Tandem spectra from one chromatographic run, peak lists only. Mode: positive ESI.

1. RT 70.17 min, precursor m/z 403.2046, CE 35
143.998(23) 145.080(34) 155.061(48) 157.995(23) 162.038(80) 168.983(80) 174.006(22) 215.025(999) 242.294(679) 254.306(24) 257.142(23) 265.199(323) 288.322(62) 300.208(819) 328.137(49) 332.225(47) 357.224(141) 369.386(38) 375.386(22)

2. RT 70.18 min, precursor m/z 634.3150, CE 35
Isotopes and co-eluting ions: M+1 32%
191.094(72) 209.103(109) 220.954(34) 235.083(41) 238.145(91) 249.153(31) 295.140(101) 303.298(39) 313.115(251) 325.316(54) 326.334(37) 359.174(720) 383.436(59) 384.329(30) 385.283(117) 402.175(201) 413.156(59) 486.302(73) 488.390(132) 505.260(999) 559.492(121) 616.454(72)

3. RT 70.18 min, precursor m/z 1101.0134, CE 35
317.221(58) 358.332(97) 403.367(250) 404.370(397) 475.367(173) 476.668(111) 550.219(999) 551.397(396) 558.057(79) 724.137(152) 776.687(55) 793.595(110) 827.423(64) 840.330(109) 887.304(44) 928.481(70) 953.092(173) 971.503(324) 994.731(56) 1038.350(182) 1064.290(65) 1069.052(48)

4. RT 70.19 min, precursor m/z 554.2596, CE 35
403.337(61) 404.340(192) 405.369(565) 406.328(999) 407.403(733) 423.234(53) 424.202(128) 425.129(71) 477.421(33) 478.393(83) 479.263(74) 536.493(24)

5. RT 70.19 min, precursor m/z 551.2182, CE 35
179.076(22) 403.278(999) 404.334(302) 421.137(111) 422.218(21) 475.264(68) 476.295(28)

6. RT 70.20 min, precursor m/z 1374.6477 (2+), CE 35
1958.051(999)

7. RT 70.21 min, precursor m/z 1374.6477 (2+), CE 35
705.089(686) 1220.550(500) 1344.727(951) 1356.632(999)

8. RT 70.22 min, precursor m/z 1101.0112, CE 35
403.191(111) 467.438(107) 475.460(236) 550.217(459) 551.388(999) 680.424(47) 695.284(81) 703.481(82) 750.068(52) 750.737(136) 790.865(55) 793.710(103) 814.615(55) 816.822(116) 878.743(63) 926.164(205) 928.122(128) 928.788(110) 971.615(47) 1057.755(114) 1072.693(77) 1082.581(799)

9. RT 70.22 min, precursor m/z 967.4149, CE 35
547.593(323) 548.400(308) 549.681(93) 564.344(126) 603.212(301) 606.489(119) 631.551(182) 692.982(258) 693.678(239) 710.865(492) 761.207(137) 819.589(180) 837.352(513) 848.732(169) 854.889(195) 891.811(112) 918.894(320) 921.677(189) 932.051(209) 933.642(304) 949.033(999) 951.000(594)

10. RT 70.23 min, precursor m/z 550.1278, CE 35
403.296(999) 421.173(76) 475.308(82)

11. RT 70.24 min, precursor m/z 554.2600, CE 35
403.472(50) 404.420(163) 405.336(493) 406.299(999) 407.283(525) 422.273(23) 423.234(56) 424.126(95) 425.234(55) 477.714(33) 478.402(77) 479.388(39)

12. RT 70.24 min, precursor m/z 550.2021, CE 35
403.286(999) 421.149(78) 475.298(76)

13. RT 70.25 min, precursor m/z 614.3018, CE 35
240.986(49) 291.073(89) 306.354(61) 307.206(57) 325.981(35) 374.116(39) 418.214(459) 430.252(37) 436.347(148) 437.472(46) 453.377(51) 454.375(53) 467.370(160) 484.498(63) 485.368(54) 563.426(86) 564.925(60) 578.156(37) 581.323(315) 582.439(152) 595.638(207) 596.359(999)

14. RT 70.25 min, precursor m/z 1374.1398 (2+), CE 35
1314.636(999)

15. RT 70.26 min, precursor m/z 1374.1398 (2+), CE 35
550.163(999) 1255.879(376) 1329.378(446) 1347.400(233)

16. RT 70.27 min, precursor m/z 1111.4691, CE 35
403.285(180) 550.183(68) 833.589(480) 907.493(110) 935.724(118) 963.573(533) 978.832(89) 981.447(81) 982.610(95) 1052.290(201) 1074.814(467) 1093.503(999)

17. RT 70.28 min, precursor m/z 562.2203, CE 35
245.224(43) 272.157(223) 291.133(52) 356.282(22) 384.292(999) 415.313(24) 441.337(30) 459.289(146) 469.263(29) 487.228(656) 505.398(25) 518.421(52) 534.400(26) 544.362(217)

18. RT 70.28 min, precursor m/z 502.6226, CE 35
291.945(232) 304.005(999) 314.212(730) 324.077(471) 356.387(659) 420.120(351) 424.276(923) 426.983(404) 430.185(655) 471.102(709) 485.316(730)

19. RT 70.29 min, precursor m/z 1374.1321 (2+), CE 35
1193.262(999)

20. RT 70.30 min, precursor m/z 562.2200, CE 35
245.060(35) 264.173(31) 272.223(230) 291.016(62) 356.339(37) 367.205(33) 384.282(999) 415.491(35) 441.239(28) 443.113(21) 459.296(135) 469.268(38) 487.275(866) 505.412(27) 516.331(22) 518.202(47) 534.356(45) 544.241(217)

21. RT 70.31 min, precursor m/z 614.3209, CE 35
291.330(62) 307.242(65) 382.781(72) 402.113(72) 418.251(711) 436.261(332) 453.667(100) 454.444(84) 467.270(205) 471.306(74) 484.927(137) 539.389(112) 553.270(69) 554.513(55) 563.276(67) 564.252(71) 569.651(49) 581.395(544) 582.458(214) 595.862(280) 596.472(999) 605.350(88)

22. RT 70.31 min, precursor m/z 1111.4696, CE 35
402.891(437) 536.465(997) 722.341(880) 737.292(436) 739.398(868) 837.809(938) 853.548(777) 964.892(982) 999.733(999) 1035.541(618) 1040.983(726) 1048.724(358) 1067.490(317) 1092.812(801)

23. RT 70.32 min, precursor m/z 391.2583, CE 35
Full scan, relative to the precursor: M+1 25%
113.859(31) 130.055(237) 142.083(185) 159.071(999) 373.290(97) 374.304(499)

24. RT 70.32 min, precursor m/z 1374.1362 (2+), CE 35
613.527(999)

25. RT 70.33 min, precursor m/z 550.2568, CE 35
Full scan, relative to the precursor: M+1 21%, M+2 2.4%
403.315(999) 421.179(80) 475.277(68)

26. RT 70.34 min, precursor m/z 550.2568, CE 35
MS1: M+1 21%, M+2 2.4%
403.297(999) 404.377(370) 421.149(115) 422.113(26) 475.305(80) 476.390(40)

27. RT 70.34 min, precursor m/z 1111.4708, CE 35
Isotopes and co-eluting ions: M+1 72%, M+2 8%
403.469(102) 455.192(47) 475.520(148) 550.296(999) 694.746(33) 957.786(41) 1068.494(79) 1094.138(94) 1094.959(34)

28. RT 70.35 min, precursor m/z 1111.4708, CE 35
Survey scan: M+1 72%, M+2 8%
747.556(766) 770.217(558) 851.623(203) 878.250(887) 919.840(338) 947.853(292) 950.344(204) 966.631(999) 984.363(427) 992.226(219) 1053.649(490) 1056.824(233) 1068.790(218) 1081.839(352) 1095.697(773)

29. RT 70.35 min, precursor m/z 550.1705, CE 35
403.293(999) 421.219(81) 475.297(87)

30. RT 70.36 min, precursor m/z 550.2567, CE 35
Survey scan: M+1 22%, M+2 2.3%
403.289(999) 421.130(84) 475.366(81)

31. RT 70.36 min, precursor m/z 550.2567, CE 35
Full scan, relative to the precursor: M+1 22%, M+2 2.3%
403.300(999) 404.288(460) 421.153(125) 422.277(33) 475.253(69) 476.312(40)

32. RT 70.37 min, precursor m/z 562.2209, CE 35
245.004(44) 272.288(222) 273.204(61) 274.264(28) 291.148(70) 367.336(27) 384.286(999) 385.324(321) 415.419(28) 416.397(24) 441.295(27) 459.238(110) 460.301(64) 469.355(30) 470.388(23) 487.231(581) 488.245(290) 518.430(41) 519.435(23) 534.306(22) 544.319(184) 545.408(106)

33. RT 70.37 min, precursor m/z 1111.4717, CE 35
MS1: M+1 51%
630.578(250) 649.737(416) 665.327(220) 739.417(865) 814.571(619) 820.717(216) 863.858(337) 869.636(588) 921.143(235) 976.354(203) 1050.125(188) 1052.100(695) 1053.873(381) 1082.499(999) 1093.676(610) 1095.140(588)

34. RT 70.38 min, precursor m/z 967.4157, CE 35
486.506(287) 640.650(415) 659.429(440) 678.211(294) 746.281(165) 794.227(419) 794.851(180) 796.724(162) 804.639(287) 821.657(227) 837.480(466) 838.263(226) 873.730(239) 880.308(134) 891.586(402) 919.144(144) 920.182(374) 931.657(415) 934.398(194) 948.735(999) 949.579(656) 952.323(299)

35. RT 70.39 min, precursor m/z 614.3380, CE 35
240.824(62) 245.131(68) 273.278(45) 291.273(78) 306.234(55) 418.350(523) 436.316(162) 453.314(59) 454.231(57) 467.389(135) 485.293(69) 539.355(116) 560.396(46) 564.231(60) 578.266(99) 580.804(90) 581.493(199) 582.348(135) 595.687(270) 596.338(999) 597.254(57) 605.309(88)

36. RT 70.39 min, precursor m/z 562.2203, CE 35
245.045(41) 272.162(213) 273.166(70) 274.229(34) 291.089(84) 356.279(32) 367.256(40) 384.299(999) 385.296(314) 415.272(28) 441.298(26) 459.271(138) 460.325(65) 469.293(34) 470.245(27) 487.246(827) 488.292(416) 505.447(27) 518.299(54) 534.286(28) 544.321(239) 545.401(114)

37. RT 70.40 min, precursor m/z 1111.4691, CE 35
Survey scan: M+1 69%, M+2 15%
340.301(201) 404.127(125) 550.429(289) 581.261(143) 617.475(408) 775.328(240) 800.275(261) 810.773(731) 902.675(392) 906.548(133) 929.587(317) 941.311(296) 955.530(228) 982.949(355) 984.414(228) 1050.930(999) 1053.392(392) 1056.588(576) 1080.496(99) 1095.020(347) 1095.632(257) 1097.333(475)

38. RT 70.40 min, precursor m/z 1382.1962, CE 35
855.349(624) 1300.134(999) 1363.499(522)

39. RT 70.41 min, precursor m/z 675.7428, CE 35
238.289(125) 385.220(132) 415.407(162) 416.487(238) 433.304(175) 488.019(236) 502.456(240) 531.475(260) 546.315(154) 558.619(358) 563.562(349) 582.026(125) 601.564(328) 613.336(181) 616.888(243) 628.531(124) 629.464(142) 647.165(353) 652.200(170) 657.303(999) 658.380(449) 667.219(322)

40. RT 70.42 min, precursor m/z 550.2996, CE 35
403.299(999) 421.221(95) 475.307(78)

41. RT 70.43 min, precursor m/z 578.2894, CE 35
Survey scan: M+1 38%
431.329(999) 560.433(23)

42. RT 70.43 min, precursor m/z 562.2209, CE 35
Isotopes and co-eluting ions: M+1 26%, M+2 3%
272.223(112) 273.228(105) 291.250(33) 316.238(44) 384.312(267) 385.304(521) 386.281(150) 416.341(30) 417.328(98) 443.278(44) 460.399(105) 461.272(146) 487.485(95) 488.309(524) 489.262(999) 494.357(38) 507.298(50) 519.351(36) 520.446(37) 536.404(36) 545.339(154) 546.314(169)

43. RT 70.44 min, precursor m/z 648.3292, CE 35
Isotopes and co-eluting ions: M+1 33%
190.980(52) 223.115(132) 249.096(33) 274.210(58) 309.245(33) 315.251(89) 327.197(134) 331.277(40) 340.757(41) 341.363(142) 373.238(843) 381.173(40) 399.210(95) 416.241(215) 444.322(35) 451.277(29) 501.335(54) 502.326(76) 518.704(80) 519.371(999) 573.375(158) 630.511(45)

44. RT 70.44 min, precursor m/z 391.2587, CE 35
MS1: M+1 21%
114.000(55) 130.082(301) 142.036(142) 159.010(999) 160.077(266) 161.137(27) 173.993(32) 193.175(30) 259.251(54) 273.744(29) 295.773(32) 321.301(45) 327.206(42) 348.412(27) 358.441(27) 359.427(26) 360.358(34) 364.138(54) 374.372(367) 375.362(451) 376.411(30) 377.242(43)

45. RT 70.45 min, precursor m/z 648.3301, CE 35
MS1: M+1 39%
190.967(49) 221.082(28) 223.060(71) 249.183(24) 274.084(56) 309.155(34) 315.131(47) 327.196(127) 331.197(37) 341.258(148) 342.276(28) 373.216(721) 381.162(29) 399.375(87) 416.318(167) 427.281(21) 451.229(27) 501.513(37) 502.471(60) 519.285(999) 573.373(81) 630.485(50)

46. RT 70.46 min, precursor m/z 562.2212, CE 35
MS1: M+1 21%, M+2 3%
272.205(76) 273.184(55) 316.258(27) 384.271(146) 385.255(302) 386.274(97) 417.304(80) 425.227(28) 426.302(36) 443.392(36) 460.284(59) 461.290(144) 471.344(40) 487.362(48) 488.400(355) 489.364(999) 494.292(36) 507.361(31) 520.412(37) 536.404(54) 545.254(97) 546.365(160)

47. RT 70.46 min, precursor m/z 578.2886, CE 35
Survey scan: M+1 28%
431.399(999) 475.249(32) 550.406(22) 559.746(23) 560.504(45)

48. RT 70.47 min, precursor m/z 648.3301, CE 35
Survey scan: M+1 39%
191.185(27) 221.101(27) 223.078(108) 274.107(43) 315.213(57) 327.165(116) 331.264(36) 341.220(137) 342.323(46) 373.214(694) 374.359(122) 381.144(28) 399.308(81) 416.216(181) 417.324(52) 444.157(40) 502.307(64) 519.250(999) 520.393(207) 573.352(97) 630.401(40) 631.443(32)

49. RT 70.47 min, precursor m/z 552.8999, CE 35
403.382(124) 404.451(255) 405.300(999) 406.351(59) 422.235(26) 423.147(101) 477.193(98) 534.295(26)

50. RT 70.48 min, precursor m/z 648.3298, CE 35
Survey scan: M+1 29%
191.110(39) 195.043(23) 221.143(25) 223.114(103) 274.093(28) 315.212(58) 327.203(120) 341.164(135) 342.349(55) 373.257(572) 374.310(144) 399.296(73) 416.210(160) 417.337(36) 444.293(52) 501.540(28) 502.346(52) 519.295(999) 520.299(195) 573.380(82) 574.395(23) 630.448(47)

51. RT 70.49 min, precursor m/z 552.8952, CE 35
403.273(136) 404.477(271) 405.329(999) 406.419(56) 422.317(30) 423.203(116) 477.263(105) 534.359(20)

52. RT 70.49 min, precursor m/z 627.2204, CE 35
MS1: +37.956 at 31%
381.430(194) 383.780(234) 402.776(650) 421.184(305) 460.856(327) 471.384(210) 479.780(185) 491.262(241) 505.402(267) 541.703(222) 552.291(194) 553.567(177) 562.186(278) 563.952(215) 573.327(253) 575.174(404) 577.437(216) 581.157(230) 596.043(206) 598.566(352) 608.390(987) 609.494(999)

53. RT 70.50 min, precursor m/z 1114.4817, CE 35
375.364(121) 500.003(73) 700.643(337) 710.521(57) 765.705(51) 781.973(73) 789.629(89) 800.741(165) 806.456(83) 826.213(79) 918.735(265) 965.769(159) 976.848(121) 985.958(72) 1039.308(208) 1053.839(143) 1055.641(175) 1083.365(223) 1096.717(999)

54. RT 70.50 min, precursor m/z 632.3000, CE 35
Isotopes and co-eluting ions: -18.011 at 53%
204.112(68) 246.163(52) 295.106(630) 299.143(68) 300.260(47) 314.225(64) 321.121(44) 323.276(83) 348.115(65) 356.324(296) 357.295(59) 361.247(47) 382.365(942) 384.439(139) 400.270(249) 401.297(69) 417.180(135) 485.221(999) 502.215(43) 503.223(123) 557.307(129) 613.820(122)

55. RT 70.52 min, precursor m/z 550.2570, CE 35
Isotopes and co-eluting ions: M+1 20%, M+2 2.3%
403.335(283) 404.320(999) 405.294(647) 421.154(27) 422.158(108) 423.274(51) 476.334(69) 477.260(60) 533.349(24)

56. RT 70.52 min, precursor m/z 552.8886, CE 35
403.341(114) 404.428(247) 405.339(999) 406.412(50) 422.398(32) 423.210(89) 477.306(82)

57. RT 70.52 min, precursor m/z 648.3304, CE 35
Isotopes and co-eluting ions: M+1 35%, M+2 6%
191.059(47) 223.183(69) 224.100(52) 274.132(42) 315.126(52) 316.240(40) 327.181(59) 328.174(66) 341.314(75) 342.282(102) 373.215(270) 374.246(559) 375.294(114) 400.253(69) 416.294(62) 417.273(133) 503.413(63) 519.321(240) 520.311(999) 521.243(221) 574.417(75) 632.467(40)

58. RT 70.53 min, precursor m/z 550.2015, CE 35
403.281(999) 421.098(90) 475.366(80)

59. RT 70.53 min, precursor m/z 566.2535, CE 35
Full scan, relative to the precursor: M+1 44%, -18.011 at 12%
271.120(77) 272.151(72) 275.244(52) 316.191(96) 385.303(103) 386.288(68) 387.323(91) 401.256(127) 417.420(68) 418.385(258) 419.285(284) 436.220(68) 437.252(64) 462.292(91) 463.358(69) 473.245(93) 489.528(186) 490.285(999) 491.269(471) 547.246(250) 548.350(589) 556.685(97)

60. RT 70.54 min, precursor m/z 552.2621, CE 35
179.033(21) 403.333(295) 404.289(999) 405.302(878) 421.137(35) 422.156(131) 423.204(64) 476.415(74) 477.440(68)

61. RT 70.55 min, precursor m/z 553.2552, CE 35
403.329(110) 404.337(228) 405.296(999) 406.279(651) 422.264(26) 423.221(105) 424.278(48) 477.288(95) 478.263(86) 535.500(27)

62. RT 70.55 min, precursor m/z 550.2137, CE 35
403.290(999) 421.093(68) 475.322(74)

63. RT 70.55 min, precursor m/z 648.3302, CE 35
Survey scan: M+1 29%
223.172(80) 224.167(49) 274.071(50) 315.118(51) 327.154(53) 341.231(82) 342.388(115) 373.223(290) 374.237(542) 375.324(114) 399.038(49) 400.303(62) 416.204(58) 417.304(157) 445.339(49) 503.418(76) 504.436(45) 519.318(295) 520.289(999) 521.394(216) 574.369(117) 632.438(48)

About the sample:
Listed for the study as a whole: Petroselinum crispum, blank sample
MS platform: LTQ-FT (Thermo Fisher Scientific)
Run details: cultivar: Paramount; organism: Petroselinum crispum; treatment: cultivation shelf grown
Data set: LC-MS analysis of parsley
